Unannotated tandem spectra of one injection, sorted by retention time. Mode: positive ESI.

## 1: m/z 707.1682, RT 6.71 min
91.0574 15
95.0504 16
125.0001 25
167.0562 35
184.0735 288
299.0755 15
301.0574 17
342.8163 18
373.0944 20
425.7302 20
432.0791 18
565.5160 16
698.7140 15
707.1693 999

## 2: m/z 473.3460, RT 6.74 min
82.9464 110
164.1073 110
188.0252 103
212.1997 120
225.9577 142
235.9779 108
245.8463 103
251.0475 103
289.0869 394
309.2020 127
377.2565 130
406.1866 137
471.3009 115
473.3411 999

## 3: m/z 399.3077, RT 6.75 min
122.0715 81
123.0836 79
135.1150 79
184.9749 85
212.1650 85
241.2732 94
267.0057 81
283.0103 88
285.2348 96
297.2532 85
308.2530 92
313.7984 85
338.3272 83
399.3079 999

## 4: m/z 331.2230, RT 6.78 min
92.0567 58
111.0791 66
121.0126 58
130.9976 78
131.0520 60
142.1256 82
149.1059 66
159.0218 55
163.9670 58
191.1083 90
201.8734 65
232.8535 60
274.1137 73
331.2241 999

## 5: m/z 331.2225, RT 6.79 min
107.0868 100
123.1157 112
137.9679 64
141.9869 146
166.0531 66
177.0972 100
199.0018 75
219.0758 90
231.0054 66
240.2667 63
258.8593 169
273.2276 76
282.2429 81
331.2194 999

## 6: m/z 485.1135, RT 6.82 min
90.9784 64
105.0731 74
140.0649 58
160.9120 53
184.0881 80
263.1238 53
281.0484 52
303.0826 58
325.2863 58
344.1466 56
367.1374 62
423.2724 55
442.2696 57
485.1147 999

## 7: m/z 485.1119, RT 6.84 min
171.0346 235
182.0006 141
184.0749 285
216.9263 141
239.0281 164
240.2383 151
271.1957 154
288.1534 144
305.1801 154
406.1726 148
409.3660 158
445.3098 148
482.4221 178
485.1131 999

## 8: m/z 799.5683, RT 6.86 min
124.9978 35
184.0738 808
185.0759 41
242.1622 43
319.2421 42
337.2580 43
353.2499 46
355.2659 999
356.2645 295
361.2371 39
373.2734 169
388.8469 40
727.5233 40
728.5381 36

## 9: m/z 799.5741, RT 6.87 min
86.0957 26
124.9996 31
161.1370 24
184.0731 432
193.1247 25
245.1573 54
336.2339 26
338.2475 29
353.2508 31
355.2628 999
356.2654 287
357.2800 44
373.2759 58
746.5494 25

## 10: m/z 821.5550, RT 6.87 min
184.0727 744
185.0772 93
319.0011 40
349.2200 44
359.0486 43
406.2276 48
414.2785 48
431.2790 146
447.3476 61
641.6161 68
771.3375 45
817.5502 45
819.0252 42
821.5576 999

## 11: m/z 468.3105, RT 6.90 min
118.9841 333
139.0240 396
191.0294 521
213.0543 383
222.1126 333
240.2289 716
292.1934 358
360.8090 308
362.2690 836
364.2883 320
404.3193 999
406.2188 327
426.2656 842
468.3060 729

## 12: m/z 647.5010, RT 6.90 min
180.1058 144
184.0738 416
231.0566 123
245.0885 144
251.1071 129
271.2096 129
311.2975 781
335.1898 999
341.2570 123
376.2701 186
382.3352 254
395.2704 209
487.0957 135
519.3447 132

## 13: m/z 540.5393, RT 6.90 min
80.9467 191
120.9701 145
256.2633 999
257.2693 160
283.2591 314
284.2950 420
285.2893 177
311.2948 255
312.2953 187
313.1177 155
455.2243 142
526.2420 147
538.2470 218
540.5374 309

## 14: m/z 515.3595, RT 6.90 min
80.9477 137
128.9539 107
169.0423 119
223.0843 117
226.9518 117
228.2318 107
256.2652 236
257.2674 174
283.2676 122
285.2709 127
353.2787 137
366.1761 159
513.3514 124
515.3551 999

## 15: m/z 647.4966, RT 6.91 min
115.0862 112
184.0773 147
184.9010 96
266.1726 325
267.1800 147
311.2932 383
312.1986 99
335.1929 385
376.2972 87
382.3347 152
457.3202 87
485.3235 94
583.0049 97
647.4966 999

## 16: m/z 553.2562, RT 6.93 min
202.1362 31
234.0694 23
293.1702 37
337.1487 23
353.2668 61
411.3423 23
419.1886 59
425.4093 30
428.2646 28
486.1273 27
518.4858 24
550.6259 81
551.3702 29
553.2562 999

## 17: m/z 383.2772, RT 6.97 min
83.0865 115
154.0180 96
159.0358 98
163.0699 113
172.0083 134
177.0867 106
179.0992 101
213.0224 98
213.1164 101
252.1758 127
297.2142 103
311.2930 101
380.4402 152
383.2763 999

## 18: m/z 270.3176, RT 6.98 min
100.1112 16
102.1259 37
122.0835 18
123.1136 15
129.9874 17
158.1525 26
186.2221 315
187.2247 55
199.0052 15
216.0929 15
226.2510 22
228.1534 21
268.0187 19
270.3157 999

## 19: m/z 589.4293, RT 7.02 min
90.9813 66
115.0817 121
119.0837 82
184.8887 105
202.8973 64
252.8781 122
252.9646 86
320.8629 90
347.1786 83
415.2453 90
505.2363 76
529.2404 79
532.3450 71
589.4276 999

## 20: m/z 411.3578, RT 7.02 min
90.9767 529
111.1166 290
165.0851 250
184.0735 455
212.1071 230
216.9405 210
243.0636 195
254.9388 245
297.0157 240
298.2746 999
299.2887 425
301.1112 230
318.3044 215
343.2108 195

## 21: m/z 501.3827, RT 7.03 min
90.9775 185
158.9669 134
164.9275 37
169.0465 40
226.9540 105
240.2358 121
252.8865 34
309.0393 36
346.2003 34
403.2982 39
417.3667 30
453.2654 31
455.3416 40
501.3812 999

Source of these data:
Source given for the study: multiple bacteria species
Acquired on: maXis
Study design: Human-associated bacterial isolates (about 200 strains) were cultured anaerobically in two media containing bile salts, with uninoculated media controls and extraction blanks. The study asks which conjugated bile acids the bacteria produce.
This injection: medium: fecal culture medium with bile salts; method: polar C18 reverse phase, positive ESI, maXis Q-ToF; material: bacterial culture; extract: methanol; strain: Clostridiales bacterium 4_1_37FAA; time: 72 h anaerobic incubation
Title: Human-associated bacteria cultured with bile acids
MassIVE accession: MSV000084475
